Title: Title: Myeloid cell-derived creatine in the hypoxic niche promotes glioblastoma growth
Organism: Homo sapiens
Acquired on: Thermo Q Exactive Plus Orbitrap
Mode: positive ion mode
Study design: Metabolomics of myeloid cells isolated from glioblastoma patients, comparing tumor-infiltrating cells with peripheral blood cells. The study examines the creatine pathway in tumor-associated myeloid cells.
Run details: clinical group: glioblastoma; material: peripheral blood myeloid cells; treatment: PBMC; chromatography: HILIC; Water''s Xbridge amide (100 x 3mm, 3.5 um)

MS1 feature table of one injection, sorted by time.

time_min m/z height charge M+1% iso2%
2.28 306.2637 1.1e4 - - -
2.28 215.1575 1.0e4 - - -
2.31 81.9878 3.2e5 1 3 -
2.31 129.1386 4.3e4 - - -
2.31 465.2610 2.1e4 - - -
2.31 224.0878 1.8e4 - - -
2.31 273.8035 1.5e4 - - -
2.31 243.1341 1.5e4 - - -
2.31 721.5043 1.4e4 - - -
2.31 160.9014 1.2e4 - - -
2.34 83.0333 1.7e4 - - -
2.34 509.2867 1.5e4 - - -
2.34 106.0393 1.3e4 - - -
2.34 219.9464 9.3e3 - - -
2.38 84.0573 1.3e5 - - -
2.38 188.8254 3.8e4 - - -
2.38 394.6487 1.8e4 - - -
2.38 178.1226 1.8e4 - - -
2.38 94.9296 1.7e4 - - -
2.38 360.9574 1.6e4 - - -
2.38 96.0572 1.6e4 - - -
2.38 266.1517 1.6e4 - - -
2.38 452.6075 1.4e4 - - -
2.38 142.1228 1.3e4 - - -
2.38 392.6517 1.2e4 - - -
2.38 78.9557 1.2e4 - - -
2.38 282.9800 1.1e4 - - -
2.38 218.0335 1.1e4 - - -
2.38 135.1015 1.0e4 - - -
2.38 189.8899 1.0e4 - - -
2.38 204.9674 9.8e3 - - -
2.41 99.0552 5.4e4 - - -
2.41 97.0760 3.6e4 - - -
2.41 173.0920 1.8e4 - - -
2.41 164.0819 1.5e4 - - -
2.41 200.1645 1.3e4 - - -
2.41 225.0294 1.3e4 - - -
2.41 165.1134 1.3e4 - - -
2.41 182.0923 1.1e4 - - -
2.41 196.1080 1.1e4 - - -
2.41 139.0502 1.0e4 - - -
2.44 265.8199 1.8e4 - - -
2.44 520.3322 1.7e4 - - -
2.44 120.0808 1.6e4 - - -
2.44 170.1174 1.4e4 - - -
2.44 196.9612 1.4e4 - - -
2.44 337.1423 1.2e4 - - -
2.44 230.1750 1.1e4 - - -
2.44 156.9839 1.0e4 - - -
2.47 83.0628 1.2e5 - - -
2.47 100.0757 4.8e4 - - -
2.47 100.0393 4.8e4 - - -
2.47 86.0712 2.1e4 - - -
2.47 115.0632 2.0e4 - - -
2.47 83.0682 1.8e4 - - -
2.47 176.8753 1.3e4 - - -
2.47 156.0767 1.0e4 - - -
2.50 84.0574 1.2e5 - - -
2.50 116.1069 4.0e4 - - -
2.50 87.0552 1.9e4 - - -
2.50 152.0220 1.6e4 - - -
2.50 126.0744 1.5e4 - - -
2.50 302.2433 1.4e4 - - -
2.50 156.1382 1.3e4 - - -
2.50 194.1174 1.1e4 - - -
2.50 302.7452 1.0e4 - - -
2.54 246.7841 3.7e4 - - -
2.54 262.7581 3.2e4 - - -
2.54 83.0691 2.5e4 - - -
2.57 85.0759 1.3e4 - - -
2.60 81.0472 5.2e4 - - -
2.60 228.2321 2.4e4 - - -
2.60 83.0338 1.6e4 - - -
2.60 152.0818 1.4e4 - - -
2.63 60.0446 1.9e5 - - -
2.63 157.1335 1.2e4 - - -
2.66 551.2093 2.1e5 - - -
2.66 571.3058 1.7e5 - - -
2.66 535.2349 1.6e5 - - -
2.66 346.3314 8.7e4 - - -
2.69 603.4034 1.0e5 - - -
2.69 440.2676 9.8e4 - - -
2.69 83.0648 3.1e4 - - -
2.69 83.0696 1.9e4 - - -
2.72 504.3235 1.5e5 - - -
2.72 672.3412 7.0e4 - - -
2.72 106.0525 2.7e4 - - -
2.72 172.1331 2.1e4 - - -
2.76 701.4082 4.3e5 1 41 -
2.76 683.4611 3.3e5 1 51 -
2.76 578.4083 2.7e5 - - -
2.76 564.4285 2.4e5 - - -
2.76 679.3621 2.3e5 - - -
2.76 702.2121 2.3e5 - - -
2.76 642.4359 2.0e5 - - -
2.76 776.2308 1.6e5 - - -
2.76 80.1664 1.5e5 - - -
2.76 585.3586 6.6e4 - - -
2.76 684.2012 5.3e4 - - -
2.76 610.1832 4.6e4 - - -
2.76 508.3182 3.2e4 - - -
2.76 419.3157 1.9e4 - - -
2.79 628.1939 3.8e5 1 49 -
2.79 575.4892 3.7e5 - - -
2.79 637.3021 3.2e5 - - -
2.79 588.4844 3.0e5 - - -
2.79 616.5150 2.5e5 - - -
2.79 614.4403 1.9e5 - - -
2.79 553.3901 1.8e5 - - -
2.79 596.4187 1.7e5 - - -
2.79 72.7015 1.5e5 - - -
2.79 601.3531 1.0e5 - - -
2.79 536.1655 6.2e4 - - -
2.79 134.0713 2.1e4 - - -
2.82 545.3872 2.9e5 - - -
2.82 531.3734 2.5e5 - - -
2.82 79.9919 3.9e4 - - -
2.82 83.0640 3.6e4 - - -
2.91 427.2466 4.3e5 - - -
2.91 407.3014 4.1e5 - - -
2.94 421.3173 4.2e5 - - -
2.94 98.5709 3.9e5 - - -
2.94 198.0106 2.0e5 - - -
2.97 87.7163 3.8e5 - - -
3.03 576.4102 4.4e5 - - -
3.03 553.3143 3.3e5 - - -
3.03 479.3586 3.0e5 - - -
3.07 60.0446 3.9e5 - - -
3.07 685.3908 3.6e5 - - -
3.07 96.9218 2.6e5 - - -
3.07 422.3122 1.9e5 - - -
3.07 114.0913 1.5e5 - - -
3.10 392.2641 3.6e5 - - -
3.10 228.1958 3.0e5 - - -
3.10 314.1837 2.7e5 - - -
3.10 200.0230 2.1e5 - - -
3.13 432.2967 3.9e5 - - -
3.13 773.4435 3.5e5 - - -
3.13 796.5361 3.2e5 1 53 -
3.13 817.4692 2.9e5 - - -
3.13 378.2500 2.4e5 - - -
3.13 861.4939 1.6e5 - - -
3.13 374.2435 1.5e5 - - -
3.13 182.0317 1.2e5 - - -
3.13 320.1969 1.0e5 - - -
3.16 434.2818 7.3e4 - - -
3.16 325.2234 5.9e4 - - -
3.20 449.3485 7.9e4 - - -
3.20 188.8254 3.1e4 - - -
3.22 129.1386 8.3e4 - - -
3.22 130.1590 3.9e4 - - -
3.22 167.0484 3.4e4 - - -
3.22 246.7842 3.1e4 - - -
3.22 172.1525 3.0e4 - - -
3.22 143.0815 2.4e4 - - -
3.22 210.1336 2.3e4 - - -
3.26 283.1175 5.0e4 - - -
3.26 129.1022 3.9e4 - - -
3.26 180.1019 3.7e4 - - -
3.26 242.0530 3.6e4 - - -
3.26 80.0324 3.1e4 - - -
3.26 111.0553 1.8e4 - - -
3.29 124.0869 1.5e5 - - -
3.29 244.1907 1.1e5 - - -
3.29 190.9118 6.6e4 - - -
3.29 245.1151 5.2e4 - - -
3.29 113.0709 3.4e4 - - -
3.29 109.0715 3.4e4 - - -
3.29 261.1310 3.1e4 - - -
3.29 172.8516 2.9e4 - - -
3.29 155.1179 2.8e4 - - -
3.29 83.0514 2.6e4 - - -
3.29 86.0236 2.4e4 - - -
3.29 180.0444 2.2e4 - - -
3.32 331.2089 8.8e4 - - -
3.32 347.1829 8.6e4 - - -
3.32 212.1492 5.0e4 - - -
3.32 239.1489 4.4e4 - - -
3.32 79.0416 3.4e4 - - -
3.32 155.1542 3.2e4 - - -
3.32 115.0632 2.7e4 - - -
3.32 102.0661 2.5e4 - - -
3.32 183.0614 2.2e4 - - -
3.32 137.0709 2.0e4 - - -
3.32 269.1002 1.4e4 - - -
3.35 391.2449 1.3e5 - - -
3.35 204.8313 8.1e4 - - -
3.35 461.2279 4.5e4 - - -
3.35 146.1175 4.3e4 - - -
3.35 81.0471 4.0e4 - - -
3.35 269.1076 3.0e4 - - -
3.35 75.0553 2.6e4 - - -
3.35 93.0447 2.4e4 - - -
3.35 230.1399 1.8e4 - - -
3.38 243.1829 3.6e5 2 29 -
3.38 273.1672 1.2e5 - - -
3.38 251.1853 1.0e5 - - -
3.38 122.0964 7.7e4 - - -
3.38 245.0257 7.4e4 - - -
3.38 69.0448 2.8e4 - - -
3.38 298.0967 2.4e4 - - -
3.38 432.2803 2.3e4 - - -
3.41 521.3351 2.6e5 1 26 40
3.41 268.9986 6.4e4 - - -
3.41 186.1124 4.4e4 - - -
3.41 129.0658 3.3e4 - - -
3.41 93.0650 3.3e4 - - -
3.41 220.9412 2.9e4 - - -
3.41 73.0760 1.5e4 - - -
3.45 147.1127 3.2e4 - - -
3.45 172.0967 2.1e4 - - -
3.45 135.0790 1.7e4 - - -
3.48 820.6197 3.3e5 1 43 -
3.48 818.6043 2.8e5 1 53 -
3.48 436.1964 8.7e4 - - -
3.48 419.1699 8.6e4 - - -
3.48 859.6021 8.3e4 - - -
3.48 166.0975 2.2e4 - - -
3.51 852.6561 2.2e5 - - -
3.51 822.6343 1.4e5 - - -
3.51 88.2886 1.3e5 - - -
3.51 790.5711 1.1e5 - - -
3.51 816.5873 8.4e4 - - -
3.51 88.2871 6.1e4 - - -
3.51 330.2637 5.9e4 - - -
3.54 866.6350 3.3e5 1 59 -
3.54 846.5383 2.9e5 1 63 -
3.54 826.6414 2.5e5 1 44 -
3.54 868.6516 2.3e5 1 63 -
3.54 848.5532 2.2e5 1 44 -
3.54 89.8419 2.0e5 - - -
3.54 796.5815 1.4e5 - - -
3.54 85.3980 1.3e5 - - -
3.54 90.0658 1.2e5 - - -
3.54 89.8403 8.5e4 - - -
3.54 89.9519 5.3e4 - - -
3.54 240.1442 3.1e4 - - -
3.54 106.0523 3.0e4 - - -
3.54 139.0179 2.8e4 - - -
3.58 750.5412 4.1e5 1 41 -
3.58 231.0993 3.9e5 - - -
3.58 466.1751 3.4e5 - - -
3.58 193.1434 3.3e5 - - -
3.58 210.1700 2.9e5 - - -
3.58 804.5519 2.8e5 1 53 -
3.58 86.9497 2.5e5 - - -
3.58 752.5566 2.3e5 1 38 -
3.58 87.0627 2.2e5 - - -
3.58 748.5252 2.1e5 - - -
3.58 824.5540 2.1e5 1 60 -
3.58 87.0612 1.1e5 - - -
3.58 346.3314 8.9e4 - - -
3.58 429.2019 8.9e4 - - -
3.58 80.0369 3.8e4 - - -
3.58 83.0688 2.8e4 - - -
3.60 768.5498 3.4e5 1 40 -
3.60 746.6038 2.9e5 1 40 -
3.60 84.2846 2.6e5 - - -
3.60 844.6490 2.3e5 - - -
3.60 215.1252 2.0e5 - - -
3.60 742.5728 8.9e4 - - -
3.60 141.0658 3.9e4 - - -
3.64 798.5385 2.0e5 - - -
3.64 174.1488 1.1e5 - - -
3.64 100.0392 3.9e4 - - -
3.67 740.5216 1.5e5 - - -
3.67 79.0416 3.8e4 - - -
3.70 234.9171 1.7e5 - - -
3.70 170.8543 7.4e4 - - -
3.70 316.9201 4.8e4 - - -
3.70 186.8283 4.7e4 - - -
3.70 172.0968 4.2e4 - - -
3.70 172.8515 3.3e4 - - -
3.70 88.1120 2.9e4 - - -
3.70 139.0865 2.8e4 - - -
3.70 213.9344 2.8e4 - - -
3.70 155.1179 2.8e4 - - -
3.70 75.0552 2.4e4 - - -
3.74 112.8957 3.8e5 - - -
3.74 405.0530 1.2e5 - - -
3.74 198.0106 6.0e4 - - -
3.74 269.1075 4.2e4 - - -
3.74 126.0662 2.2e4 - - -
3.74 94.9295 2.1e4 - - -
3.77 114.0913 3.2e5 - - -
3.77 812.5419 1.0e5 - - -
3.77 215.2501 8.2e4 - - -
3.77 836.5409 8.2e4 - - -
3.77 314.3416 6.2e4 - - -
3.77 838.5549 5.7e4 - - -
3.77 262.7583 3.5e4 - - -
3.77 260.7610 3.1e4 - - -
3.77 272.2586 3.1e4 - - -
3.77 166.0515 2.7e4 - - -
3.77 337.1425 2.0e4 - - -
3.77 228.2323 1.8e4 - - -
3.80 308.2826 4.4e5 - - -
3.80 310.2796 1.4e5 - - -
3.80 357.3261 1.1e5 1 40 -
3.80 272.2948 1.1e5 - - -
3.80 230.1398 4.1e4 - - -
3.80 167.0484 3.6e4 - - -
3.80 172.1192 3.4e4 - - -
3.80 109.0716 3.2e4 - - -
3.80 244.7868 2.7e4 - - -
3.80 141.1024 2.6e4 - - -
3.80 112.1121 2.4e4 - - -
3.80 83.0806 2.3e4 - - -
3.83 218.9432 3.8e5 - - -
3.83 96.9218 3.0e5 - - -
3.83 268.9986 2.7e5 - - -
3.83 284.9724 2.5e5 - - -
3.83 161.9927 2.1e5 - - -
3.83 768.5359 1.4e5 1 37 -
3.83 300.9460 1.3e5 - - -
3.83 122.9643 1.2e5 - - -
3.83 83.0576 1.2e5 - - -
3.83 121.9744 1.1e5 - - -
3.83 809.5604 6.6e4 - - -
3.83 245.1148 1.7e4 - - -
3.87 398.3411 5.0e4 - - -
3.87 220.9413 3.5e4 - - -
3.87 83.0515 2.8e4 - - -
3.90 603.5203 3.0e5 1 47 -
3.90 170.1175 1.9e4 - - -
3.93 701.5577 4.3e5 1 47 -
3.93 288.3008 4.0e5 1 12 -
3.93 268.2037 1.8e5 - - -
3.93 430.3890 1.6e5 - - -
3.93 437.0428 1.5e5 - - -
3.93 93.0447 3.8e4 - - -
3.93 128.1069 2.7e4 - - -
3.96 696.4362 3.3e5 - - -
3.96 223.0583 9.4e4 - - -
3.96 801.3855 7.5e4 - - -
3.96 298.0969 4.1e4 - - -
3.96 288.2533 2.8e4 - - -
3.99 625.2818 3.2e5 - - -
3.99 581.2564 2.9e5 1 24 -
3.99 604.3539 2.7e5 - - -
3.99 669.3091 2.7e5 1 38 -
3.99 648.3794 2.5e5 - - -
3.99 713.3346 1.7e5 - - -
3.99 581.7027 1.5e5 - - -
3.99 534.2959 1.2e5 - - -
3.99 552.3523 1.1e5 - - -
3.99 537.6764 1.1e5 - - -
3.99 596.7121 1.1e5 3 71 -
3.99 640.4027 9.7e4 - - -
3.99 481.2618 9.7e4 - - -
3.99 567.3615 9.5e4 - - -
3.99 262.2014 9.2e4 - - -
3.99 565.2827 5.5e4 - - -
3.99 731.4577 4.9e4 - - -
3.99 447.3466 3.4e4 - - -
4.02 537.2310 2.2e5 - - -
4.02 560.3280 2.0e5 - - -
4.02 516.3015 1.9e5 1 34 -
4.02 349.1830 1.9e5 - - -
4.02 529.4001 1.7e5 1 33 -
4.02 518.3236 1.4e5 - - -
4.02 393.2092 1.3e5 - - -
4.02 611.0518 1.0e5 3 74 -
4.02 521.2571 8.9e4 - - -
4.02 625.7276 7.9e4 - - -
4.02 327.2010 4.5e4 - - -
4.02 240.0655 3.4e4 - - -
4.05 117.1134 3.6e5 - - -
4.05 472.2750 1.9e5 - - -
4.05 493.2045 1.3e5 1 27 -
4.05 482.3604 1.0e5 - - -
4.05 494.3236 8.4e4 - - -
4.05 477.2301 6.9e4 - - -
4.05 441.3320 4.8e4 - - -
4.05 655.4130 4.8e4 - - -
4.05 557.3271 4.7e4 - - -
4.05 480.3082 4.5e4 - - -
4.05 138.0913 4.4e4 - - -
4.05 385.2542 3.3e4 - - -
4.05 179.0636 2.3e4 - - -
4.08 305.1569 3.6e5 1 11 -
4.08 180.1090 2.1e5 - - -
4.08 272.1856 1.7e5 - - -
4.08 240.8661 1.7e5 - - -
4.08 123.9407 1.5e5 - - -
4.08 225.0295 1.5e5 - - -
4.08 224.8922 1.5e5 - - -
4.08 283.1751 1.0e5 - - -
4.08 141.9127 9.1e4 - - -
4.08 325.8436 8.5e4 - - -
4.08 449.1780 6.6e4 - - -
4.08 341.2280 6.4e4 - - -
4.08 426.7949 5.3e4 - - -
4.08 513.3016 5.0e4 - - -
4.08 184.0028 5.0e4 - - -
4.08 164.9672 4.5e4 - - -
4.08 309.8698 4.4e4 - - -
4.08 410.8210 4.3e4 - - -
4.08 197.8732 3.7e4 - - -
4.08 257.9357 3.0e4 - - -
